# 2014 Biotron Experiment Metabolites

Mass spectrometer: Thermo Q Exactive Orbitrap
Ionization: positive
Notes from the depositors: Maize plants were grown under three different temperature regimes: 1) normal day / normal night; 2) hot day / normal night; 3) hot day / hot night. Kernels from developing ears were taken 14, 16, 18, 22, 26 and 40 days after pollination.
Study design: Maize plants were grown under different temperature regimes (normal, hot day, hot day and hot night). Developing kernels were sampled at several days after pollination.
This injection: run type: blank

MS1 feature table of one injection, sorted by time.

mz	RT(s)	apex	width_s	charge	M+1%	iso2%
95.0501	1	1.5e5	1	-	-	-
127.0143	1	8.6e4	3	-	-	-
83.0502	1	7.6e4	2	-	-	-
136.0868	2	2.2e5	2	-	-	-
188.1058	2	7.6e4	3	-	-	-
175.0904	2	5.0e4	2	-	-	-
73.0656	2	1.3e5	3	-	-	-
83.0863	2	1.0e5	3	-	-	-
80.0502	2	7.6e4	2	-	-	-
82.0335	2	6.9e4	3	-	-	-
99.0798	2	4.0e5	3	-	-	-
135.1114	2	1.1e5	2	-	-	-
94.0720	2	8.6e4	2	-	-	-
75.0449	2	6.1e4	3	-	-	-
161.1251	2	4.9e4	2	-	-	-
105.0326	3	4.2e4	1	-	-	-
94.0338	3	1.1e5	3	-	-	-
123.1071	3	7.6e4	2	-	-	-
177.1029	3	6.6e4	3	-	-	-
106.0405	3	5.5e4	3	-	-	-
108.0644	3	5.0e5	1	-	-	-
111.0796	3	4.5e5	3	-	-	-
135.0374	3	4.4e5	3	-	-	-
71.0374	3	4.2e5	3	-	-	-
86.0244	3	3.4e5	7	-	-	-
94.0288	3	2.6e5	3	-	-	-
163.0890	3	2.0e5	1	-	-	-
104.0374	3	2.0e5	1	-	-	-
161.0293	3	2.0e5	2	-	-	-
109.0639	3	1.9e5	3	-	-	-
118.0529	3	1.6e5	3	-	-	-
148.0827	3	1.3e5	3	-	-	-
96.0689	3	1.2e5	2	-	-	-
103.0396	3	9.1e4	3	-	-	-
75.0561	4	5.2e5	6	-	-	-
152.0821	4	4.1e5	1	-	-	-
122.0467	4	3.9e5	3	-	-	-
242.0225	5	5.3e5	2	-	-	-
223.0146	5	4.1e5	2	-	-	-
105.5203	5	3.6e5	2	-	-	-
108.0157	5	3.2e5	2	-	-	-
121.0235	5	1.7e5	2	-	-	-
73.0405	5	8.6e4	4	-	-	-
175.4919	5	5.0e5	2	-	-	-
112.9672	5	4.8e5	2	-	-	-
144.0657	5	3.8e5	11	-	-	-
127.0505	5	3.7e5	12	-	-	-
115.9644	5	3.5e5	1	-	-	-
158.9725	5	3.5e5	1	-	-	-
186.0763	5	3.4e5	5	-	-	-
204.0869	5	3.2e5	3	-	-	-
128.1074	5	3.2e5	15	-	-	-
116.5246	5	2.9e5	2	-	-	-
151.0356	5	2.8e5	10	-	-	-
108.5182	5	2.3e5	1	-	-	-
267.9017	5	2.3e5	1	-	-	-
152.0708	5	2.1e5	3	-	-	-
138.0552	5	2.0e5	5	-	-	-
141.0660	5	2.0e5	10	-	-	-
161.0029	5	1.9e5	3	-	-	-
136.0760	5	1.7e5	12	-	-	-
174.9534	5	1.7e5	2	-	-	-
190.9930	6	4.0e5	4	-	-	-
123.0557	6	3.9e5	18	-	-	-
193.9302	6	3.8e5	1	-	-	-
104.0712	6	3.6e5	6	-	-	-
100.0764	6	3.5e5	15	-	-	-
130.0866	6	3.1e5	16	-	-	-
115.0508	6	3.1e5	30	-	-	-
88.0400	6	3.0e5	24	-	-	-
172.9773	6	2.7e5	13	-	-	-
96.0450	6	2.5e5	8	-	-	-
72.0452	6	2.4e5	12	-	-	-
164.9943	6	2.3e5	4	-	-	-
154.0864	6	2.0e5	9	-	-	-
156.1021	6	1.9e5	7	-	-	-
295.8965	6	1.4e5	1	-	-	-
70.0408	6	1.4e5	6	-	-	-
129.9793	6	1.3e5	1	-	-	-
236.9567	6	1.2e5	1	-	-	-
149.0346	6	1.2e5	19	-	-	-
211.9407	6	1.0e5	1	-	-	-
94.0658	6	5.1e5	21	-	-	-
124.0396	6	4.5e5	3	-	-	-
108.0450	6	3.0e5	13	-	-	-
137.0599	6	2.6e5	8	-	-	-
130.9667	6	2.5e5	4	-	-	-
126.0918	6	2.0e5	20	-	-	-
129.0661	6	2.0e5	26	-	-	-
156.0657	6	1.8e5	23	-	-	-
136.0395	6	1.5e5	13	-	-	-
193.9891	6	1.5e5	34	-	-	-
158.0814	6	1.4e5	14	-	-	-
217.9987	6	1.4e5	6	-	-	-
144.1022	6	1.3e5	24	-	-	-
76.0766	6	1.3e5	3	-	-	-
108.0235	6	1.2e5	2	-	-	-
121.0400	6	1.1e5	10	-	-	-
108.0562	6	1.0e5	28	-	-	-
158.1179	6	8.6e4	13	-	-	-
